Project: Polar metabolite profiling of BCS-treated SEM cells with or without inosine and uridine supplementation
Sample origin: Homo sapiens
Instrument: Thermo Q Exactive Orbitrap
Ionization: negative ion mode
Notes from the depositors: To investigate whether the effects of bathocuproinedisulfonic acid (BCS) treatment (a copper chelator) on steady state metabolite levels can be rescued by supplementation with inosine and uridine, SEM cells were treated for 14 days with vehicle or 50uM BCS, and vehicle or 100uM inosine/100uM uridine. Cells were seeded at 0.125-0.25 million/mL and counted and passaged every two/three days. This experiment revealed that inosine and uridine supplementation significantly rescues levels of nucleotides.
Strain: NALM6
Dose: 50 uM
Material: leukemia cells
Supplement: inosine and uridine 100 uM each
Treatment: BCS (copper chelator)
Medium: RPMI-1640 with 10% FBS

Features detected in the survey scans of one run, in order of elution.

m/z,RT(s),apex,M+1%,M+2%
393.031,813,9.1e4,-,-
206.031,813,4.1e4,-,-
180.959,813,3.2e4,-,-
468.958,813,3.1e4,-,-
445.062,813,3.1e4,-,-
195.907,813,3.0e4,-,-
184.980,813,2.9e4,-,-
213.041,813,2.7e4,-,-
89.024,814,7.6e5,-,-
315.000,814,6.4e4,-,-
395.046,814,5.5e4,-,-
320.896,814,4.1e4,-,-
428.933,814,3.4e4,-,-
259.009,815,3.1e5,13,-
394.938,815,7.3e4,-,-
537.054,815,3.6e4,-,-
333.019,815,3.1e4,-,-
273.025,816,2.5e5,-,-
336.057,816,1.9e5,-,-
172.026,816,6.1e4,-,-
134.867,816,4.5e4,-,-
269.030,816,4.1e4,-,-
124.009,816,3.9e4,-,-
479.049,816,3.4e4,-,-
171.031,816,3.3e4,-,-
135.058,816,3.2e4,-,-
398.967,816,3.1e4,-,-
380.047,818,9.0e4,-,-
158.936,818,8.6e4,-,-
314.887,818,2.8e4,-,-
200.009,818,2.8e4,-,-
231.051,819,4.5e4,-,-
280.903,819,3.8e4,-,-
164.985,819,3.5e4,-,-
134.896,819,3.1e4,-,-
370.042,820,5.1e4,-,-
150.021,820,3.7e4,-,-
205.000,820,2.7e4,-,-
118.011,821,3.1e4,-,-
228.932,822,5.6e4,-,-
369.008,822,5.5e4,-,-
233.031,822,4.9e4,-,-
334.050,822,3.6e4,-,-
293.997,822,2.8e4,-,-
228.161,822,2.7e4,-,-
277.020,822,2.7e4,-,-
132.032,822,2.6e4,-,-
285.025,824,3.7e5,14,-
396.970,824,1.4e5,-,-
174.014,824,5.9e4,-,-
276.044,824,4.3e4,-,-
137.045,824,2.9e4,-,-
89.024,825,7.7e5,-,-
317.015,825,1.2e5,-,-
132.869,825,7.4e4,-,-
347.004,825,7.1e4,-,-
347.043,825,5.2e4,-,-
135.021,825,4.1e4,-,-
152.982,825,3.6e4,-,-
111.030,825,3.4e4,-,-
100.004,825,3.4e4,-,-
163.053,825,2.8e4,-,-
175.089,825,2.7e4,-,-
168.083,825,2.6e4,-,-
128.037,826,1.7e6,-,-
333.046,826,2.4e5,-,-
335.008,826,1.1e5,-,-
140.984,826,4.6e4,-,-
127.042,826,3.1e4,-,-
222.041,826,2.9e4,-,-
174.948,826,2.9e4,-,-
171.001,826,2.9e4,-,-
92.027,827,3.5e4,-,-
127.053,827,3.2e4,-,-
463.073,828,3.5e4,-,-
156.003,828,3.4e4,-,-
194.047,828,3.4e4,-,-
531.976,828,3.3e4,-,-
329.015,828,2.8e4,-,-
224.057,828,2.6e4,-,-
271.009,830,1.2e5,-,-
95.014,830,3.7e4,-,-
181.993,830,3.7e4,-,-
207.015,830,3.5e4,-,-
104.036,830,3.1e4,-,-
333.019,830,2.9e4,-,-
371.062,830,2.9e4,-,-
89.024,831,7.4e5,-,-
319.013,831,1.8e5,-,-
541.067,831,8.8e4,26,-
242.961,831,4.1e4,-,-
398.966,831,3.7e4,-,-
123.058,831,3.2e4,-,-
253.077,831,3.1e4,-,-
235.122,831,2.8e4,-,-
228.994,832,1.5e5,-,-
197.997,832,4.9e4,-,-
135.058,832,4.3e4,-,-
187.062,832,3.9e4,-,-
359.062,832,3.8e4,-,-
